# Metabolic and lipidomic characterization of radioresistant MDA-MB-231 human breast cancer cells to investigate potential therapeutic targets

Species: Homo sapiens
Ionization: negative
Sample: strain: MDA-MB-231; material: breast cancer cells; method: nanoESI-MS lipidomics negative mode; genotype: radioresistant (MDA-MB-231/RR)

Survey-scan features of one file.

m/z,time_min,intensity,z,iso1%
587.0,0.94,9.0e3,-,-
561.2,0.94,7.3e3,-,-
666.1,0.95,7.2e3,1,44
563.8,0.95,1.3e4,-,-
568.2,0.95,7.5e3,1,57
584.3,0.96,1.0e4,-,-
563.0,0.96,1.6e4,-,-
584.0,0.96,7.6e3,-,-
562.7,0.97,1.2e4,-,-
787.9,0.98,1.4e4,-,-
885.7,0.98,9.1e3,-,-
610.1,0.98,8.6e3,-,-
561.0,0.99,7.6e3,-,-
562.0,0.99,1.0e4,-,-
760.4,0.99,8.6e3,-,-
566.1,0.99,8.7e3,-,-
565.2,1.00,1.2e4,-,-
760.3,1.00,9.5e3,-,-
578.1,1.00,7.9e3,1,46
616.0,1.00,7.6e3,-,-
564.0,1.00,1.3e4,-,-
535.2,1.00,9.1e3,-,-
586.8,1.01,7.4e3,-,-
594.2,1.01,1.3e4,1,51
562.4,1.01,9.7e3,-,-
537.0,1.01,1.2e4,-,-
584.9,1.01,1.2e4,-,-
610.7,1.01,7.5e3,-,-
564.3,1.02,1.1e4,-,-
593.9,1.02,1.1e4,-,-
747.6,1.02,7.5e3,-,-
808.1,1.02,7.4e3,1,56
759.9,1.02,8.7e3,-,-
563.3,1.03,1.5e4,-,-
562.0,1.03,7.6e3,-,-
788.2,1.03,1.2e4,-,-
785.8,1.03,1.2e4,-,-
534.9,1.03,8.2e3,-,-
568.2,1.03,7.3e3,-,-
596.0,1.03,8.0e3,-,-
535.4,1.03,7.8e3,-,-
566.1,1.04,9.1e3,-,-
565.1,1.04,1.2e4,-,-
563.0,1.04,1.8e4,-,-
612.1,1.04,7.2e3,-,-
584.4,1.04,1.1e4,-,-
563.9,1.05,1.2e4,-,-
584.9,1.05,1.2e4,-,-
885.7,1.06,9.8e3,-,-
786.2,1.07,1.4e4,-,-
596.2,1.07,7.2e3,-,-
585.1,1.07,1.3e4,-,-
885.5,1.07,1.1e4,-,-
787.4,1.08,1.0e4,-,-
561.1,1.08,7.2e3,-,-
563.0,1.08,1.5e4,-,-
593.9,1.09,9.0e3,-,-
566.2,1.09,9.8e3,-,-
610.2,1.10,7.5e3,-,-
578.0,1.10,7.3e3,-,-
562.5,1.11,1.1e4,-,-
536.7,1.11,8.8e3,-,-
537.5,1.11,7.2e3,-,-
807.6,1.11,7.7e3,-,-
583.1,1.11,7.7e3,-,-
789.4,1.11,7.4e3,-,-
537.0,1.11,1.2e4,1,38
611.9,1.11,7.2e3,-,-
788.7,1.11,9.0e3,-,-
616.2,1.11,7.4e3,-,-
594.2,1.12,1.3e4,-,-
535.0,1.12,9.4e3,-,-
584.1,1.12,7.9e3,-,-
564.2,1.13,1.3e4,-,-
565.0,1.13,1.1e4,-,-
586.8,1.13,7.9e3,-,-
595.1,1.13,7.5e3,-,-
760.2,1.13,8.9e3,-,-
747.5,1.13,7.2e3,-,-
584.8,1.13,1.5e4,-,-
785.7,1.13,1.3e4,-,-
586.9,1.13,7.9e3,-,-
610.8,1.13,7.9e3,-,-
610.4,1.13,7.5e3,-,-
788.0,1.14,1.2e4,1,68
594.2,1.14,1.2e4,-,-
537.0,1.14,1.1e4,1,38
786.5,1.14,1.2e4,-,-
564.2,1.14,1.0e4,-,-
596.3,1.15,8.5e3,-,-
562.0,1.15,8.1e3,-,-
566.1,1.15,8.6e3,-,-
536.4,1.15,7.3e3,-,-
578.0,1.16,8.1e3,1,47
789.5,1.16,7.3e3,-,-
616.0,1.16,8.1e3,-,-
785.4,1.17,7.6e3,-,-
564.4,1.17,1.3e4,-,-
885.5,1.17,1.1e4,-,-
563.4,1.17,1.1e4,-,-
537.2,1.17,9.9e3,-,-
566.0,1.17,8.0e3,-,-
788.3,1.18,1.4e4,-,-
786.7,1.18,9.8e3,-,-
563.8,1.18,1.1e4,-,-
596.2,1.18,7.9e3,1,54
585.6,1.19,8.2e3,-,-
587.1,1.19,7.2e3,-,-
594.1,1.19,1.3e4,-,-
788.8,1.19,1.1e4,-,-
886.6,1.19,7.2e3,1,55
787.9,1.19,7.7e3,-,-
586.4,1.20,7.3e3,-,-
537.0,1.20,1.1e4,-,-
596.4,1.20,7.7e3,-,-
565.4,1.21,1.1e4,-,-
789.4,1.21,8.0e3,1,70
786.2,1.21,1.7e4,1,62
885.7,1.21,1.2e4,-,-
787.7,1.21,9.3e3,-,-
747.6,1.21,8.2e3,1,71
564.3,1.21,1.1e4,-,-
592.1,1.22,7.4e3,-,-
565.0,1.22,1.3e4,-,-
760.3,1.22,9.3e3,-,-
536.6,1.22,8.7e3,-,-
785.6,1.22,1.3e4,-,-
535.1,1.22,9.6e3,-,-
584.3,1.22,9.2e3,-,-
610.9,1.23,7.6e3,-,-
578.3,1.23,7.2e3,-,-
608.2,1.23,7.9e3,-,-
610.1,1.23,7.9e3,-,-
564.1,1.24,1.3e4,-,-
566.1,1.24,9.1e3,1,49
747.5,1.24,7.9e3,-,-
563.4,1.24,1.5e4,-,-
788.7,1.24,1.3e4,-,-
759.7,1.24,8.5e3,-,-
718.5,1.24,7.5e3,-,-
788.4,1.24,1.3e4,-,-
562.0,1.25,8.5e3,-,-
886.5,1.25,7.3e3,-,-
594.1,1.25,1.2e4,-,-
584.9,1.25,1.3e4,-,-
760.1,1.25,1.0e4,-,-
760.6,1.25,7.5e3,-,-
586.0,1.26,8.4e3,-,-
596.1,1.26,7.9e3,1,51
584.6,1.26,1.3e4,-,-
561.3,1.26,7.3e3,-,-
587.0,1.27,7.5e3,-,-
807.1,1.27,7.3e3,-,-
585.7,1.27,8.2e3,-,-
616.0,1.27,7.9e3,1,57
562.6,1.27,1.1e4,-,-
761.2,1.27,7.4e3,-,-
537.2,1.28,9.7e3,-,-
786.1,1.28,1.6e4,-,-
747.6,1.28,8.1e3,-,-
786.0,1.28,1.7e4,-,-
564.7,1.28,1.1e4,-,-
565.1,1.28,1.1e4,-,-
561.9,1.28,7.3e3,-,-
584.1,1.29,9.5e3,-,-
761.2,1.29,7.7e3,-,-
563.0,1.29,1.6e4,-,-
535.2,1.29,7.3e3,-,-
807.4,1.30,8.2e3,-,-
786.0,1.30,1.5e4,-,-
616.0,1.30,7.8e3,-,-
610.7,1.30,7.9e3,-,-
568.2,1.30,7.8e3,1,27
788.6,1.30,1.2e4,-,-
586.7,1.31,1.0e4,-,-
563.7,1.31,8.5e3,-,-
534.9,1.31,7.5e3,-,-
563.2,1.31,1.4e4,-,-
585.1,1.31,1.2e4,-,-
807.8,1.31,9.6e3,-,-
807.6,1.31,9.3e3,-,-
563.3,1.32,1.2e4,-,-
785.3,1.32,9.3e3,-,-
537.0,1.32,1.2e4,-,-
586.8,1.32,8.5e3,-,-
565.6,1.32,7.8e3,-,-
566.4,1.33,7.2e3,-,-
788.4,1.33,1.3e4,-,-
808.0,1.33,9.8e3,-,-
786.1,1.33,1.5e4,-,-
788.2,1.33,1.4e4,-,-
760.4,1.33,9.2e3,-,-
566.1,1.33,8.5e3,-,-
609.1,1.33,7.5e3,-,-
564.2,1.33,1.2e4,-,-
584.3,1.34,1.0e4,-,-
747.6,1.34,7.6e3,-,-
885.5,1.34,1.3e4,-,-
565.2,1.34,1.2e4,-,-
536.7,1.35,7.7e3,-,-
565.8,1.35,7.2e3,-,-
785.7,1.35,1.6e4,-,-
788.2,1.35,1.2e4,-,-
562.5,1.35,1.0e4,-,-
808.3,1.35,8.8e3,-,-
786.3,1.35,1.4e4,-,-
593.7,1.35,7.3e3,-,-
594.1,1.36,1.4e4,1,36
584.9,1.36,1.2e4,-,-
718.6,1.36,7.8e3,1,51
596.2,1.37,7.6e3,-,-
610.4,1.37,7.5e3,-,-
565.0,1.38,9.9e3,-,-
561.9,1.38,8.7e3,-,-
585.2,1.38,1.1e4,-,-
536.6,1.38,8.0e3,-,-
788.2,1.39,1.3e4,1,56
760.2,1.39,9.7e3,-,-
785.4,1.39,9.4e3,-,-
594.2,1.39,1.3e4,1,48
564.7,1.39,7.9e3,-,-
616.1,1.39,7.6e3,-,-
565.2,1.39,1.1e4,-,-
789.3,1.40,9.1e3,-,-
885.6,1.40,1.1e4,-,-
760.0,1.40,9.7e3,-,-
562.2,1.41,9.8e3,-,-
535.0,1.41,8.6e3,-,-
566.1,1.41,7.9e3,-,-
563.0,1.41,1.7e4,-,-
584.3,1.41,1.1e4,-,-
568.1,1.41,7.6e3,-,-
615.9,1.42,8.9e3,-,-
562.2,1.42,7.7e3,-,-
537.0,1.43,1.1e4,-,-
578.1,1.43,7.2e3,-,-
718.5,1.43,7.6e3,-,-
807.4,1.43,9.8e3,-,-
786.8,1.43,1.5e4,-,-
564.0,1.43,1.2e4,-,-
608.2,1.43,7.5e3,-,-
536.7,1.43,7.5e3,-,-
585.2,1.44,1.1e4,-,-
760.7,1.44,7.7e3,-,-
818.4,1.44,7.4e3,1,54
747.6,1.45,7.3e3,1,70
595.2,1.46,7.2e3,-,-
885.6,1.46,1.3e4,-,-
789.2,1.46,7.8e3,-,-
611.1,1.46,7.2e3,-,-
564.3,1.47,1.4e4,-,-
594.2,1.47,1.2e4,-,-
612.1,1.47,7.5e3,-,-
583.1,1.47,7.3e3,-,-
785.8,1.47,1.7e4,-,-
584.6,1.47,1.4e4,-,-
563.9,1.47,1.1e4,-,-
585.5,1.47,1.1e4,-,-
610.0,1.47,8.3e3,-,-
666.2,1.47,7.6e3,-,-
561.0,1.48,7.9e3,-,-
785.3,1.48,1.3e4,-,-
807.4,1.48,1.1e4,-,-
790.4,1.48,7.3e3,-,-
788.0,1.49,1.4e4,-,-
760.0,1.49,1.1e4,-,-
760.4,1.49,1.2e4,-,-
535.0,1.49,9.2e3,-,-
608.2,1.50,9.1e3,-,-
564.9,1.50,1.3e4,-,-
596.2,1.50,8.6e3,-,-
536.6,1.50,7.4e3,-,-
786.1,1.50,1.9e4,1,52
587.0,1.50,8.4e3,1,44
808.4,1.50,9.3e3,-,-
718.6,1.51,8.6e3,-,-
760.9,1.51,8.3e3,-,-
586.3,1.51,8.3e3,-,-
761.2,1.51,7.2e3,-,-
788.4,1.51,1.5e4,-,-
885.6,1.51,1.1e4,-,-
584.1,1.51,8.6e3,-,-
561.2,1.51,7.9e3,-,-
563.3,1.52,1.4e4,-,-
788.6,1.52,1.3e4,1,38
594.3,1.52,1.2e4,-,-
578.2,1.52,8.0e3,-,-
785.6,1.52,1.2e4,-,-
807.8,1.52,1.1e4,-,-
759.8,1.53,9.1e3,-,-
886.6,1.53,7.2e3,-,-
587.1,1.53,7.9e3,-,-
585.2,1.53,1.4e4,-,-
785.2,1.54,1.1e4,-,-
718.5,1.54,7.6e3,-,-
787.1,1.54,1.2e4,-,-
584.7,1.54,1.2e4,-,-
760.1,1.54,1.1e4,1,60
610.2,1.54,9.0e3,-,-
616.0,1.54,9.4e3,-,-
537.0,1.55,1.0e4,-,-
563.3,1.55,1.1e4,-,-
564.5,1.55,1.1e4,1,59
565.2,1.56,1.1e4,-,-
885.6,1.56,1.2e4,-,-
565.4,1.56,9.6e3,-,-
786.2,1.56,1.9e4,-,-
584.3,1.56,1.1e4,-,-
759.9,1.56,1.0e4,-,-
583.9,1.56,8.7e3,-,-
537.4,1.56,7.3e3,-,-
807.7,1.56,9.3e3,-,-
586.8,1.56,8.5e3,-,-
562.7,1.57,1.3e4,-,-
788.2,1.57,1.4e4,-,-
563.9,1.57,1.3e4,-,-
787.0,1.57,1.2e4,-,-
566.1,1.57,9.0e3,-,-
807.4,1.58,1.1e4,-,-
594.1,1.59,1.3e4,-,-
785.5,1.59,1.1e4,-,-
585.5,1.59,1.1e4,-,-
789.5,1.59,7.2e3,-,-
615.8,1.59,8.2e3,-,-
566.3,1.60,8.7e3,-,-
578.0,1.60,7.2e3,-,-
562.2,1.61,9.1e3,-,-
610.8,1.61,7.2e3,-,-
584.9,1.61,1.5e4,1,60
562.5,1.61,1.2e4,-,-
587.0,1.61,9.7e3,-,-
608.6,1.61,7.6e3,-,-
785.8,1.62,1.8e4,-,-
585.1,1.62,1.7e4,1,54
564.1,1.62,1.7e4,-,-
565.0,1.62,1.3e4,-,-
537.0,1.62,1.3e4,-,-
561.8,1.62,8.5e3,-,-
559.0,1.62,7.9e3,-,-
761.4,1.62,8.1e3,1,56
568.1,1.62,7.7e3,-,-
616.1,1.62,1.0e4,-,-
788.5,1.63,1.3e4,-,-
807.6,1.63,1.2e4,-,-
788.7,1.63,1.2e4,-,-
561.0,1.63,9.0e3,-,-
785.2,1.64,1.2e4,-,-
595.1,1.64,7.2e3,-,-
760.2,1.64,9.8e3,1,71
596.1,1.64,7.5e3,-,-
786.4,1.66,1.9e4,-,-
789.2,1.66,8.0e3,-,-
566.4,1.66,7.4e3,-,-
789.5,1.66,8.3e3,-,-
666.2,1.66,7.4e3,-,-
609.8,1.66,7.4e3,-,-
759.6,1.67,7.3e3,-,-
578.1,1.67,7.9e3,-,-
885.6,1.68,9.1e3,-,-
787.5,1.68,1.2e4,-,-
610.3,1.68,8.5e3,-,-
594.2,1.68,1.3e4,-,-
584.7,1.69,1.5e4,-,-
611.1,1.69,7.5e3,-,-
564.3,1.69,1.3e4,-,-
561.9,1.69,9.1e3,-,-
608.0,1.69,8.2e3,-,-
585.0,1.69,1.7e4,-,-
616.0,1.69,9.4e3,-,-
788.1,1.69,1.4e4,-,-
584.0,1.70,9.4e3,-,-
563.3,1.70,1.6e4,-,-
760.2,1.70,1.1e4,-,-
562.5,1.70,1.1e4,-,-
586.7,1.70,1.0e4,-,-
615.9,1.70,9.1e3,-,-
606.8,1.70,7.5e3,-,-
537.1,1.70,1.2e4,-,-
666.2,1.70,8.1e3,1,58
585.3,1.70,1.4e4,-,-
594.1,1.71,1.4e4,-,-
612.2,1.71,7.2e3,-,-
584.4,1.71,1.2e4,-,-
585.9,1.71,1.1e4,-,-
582.4,1.71,7.3e3,-,-
788.0,1.71,1.2e4,-,-
784.0,1.71,7.2e3,-,-
785.7,1.72,1.9e4,-,-
596.2,1.72,8.8e3,-,-
566.2,1.72,8.6e3,-,-
578.3,1.72,7.5e3,1,41
594.9,1.72,7.2e3,-,-
786.6,1.72,1.9e4,-,-
565.5,1.72,8.3e3,-,-
759.9,1.72,1.2e4,-,-
808.1,1.72,1.2e4,-,-
885.5,1.73,1.1e4,-,-
587.3,1.73,7.4e3,-,-
789.3,1.73,1.0e4,1,67
536.3,1.73,7.3e3,-,-
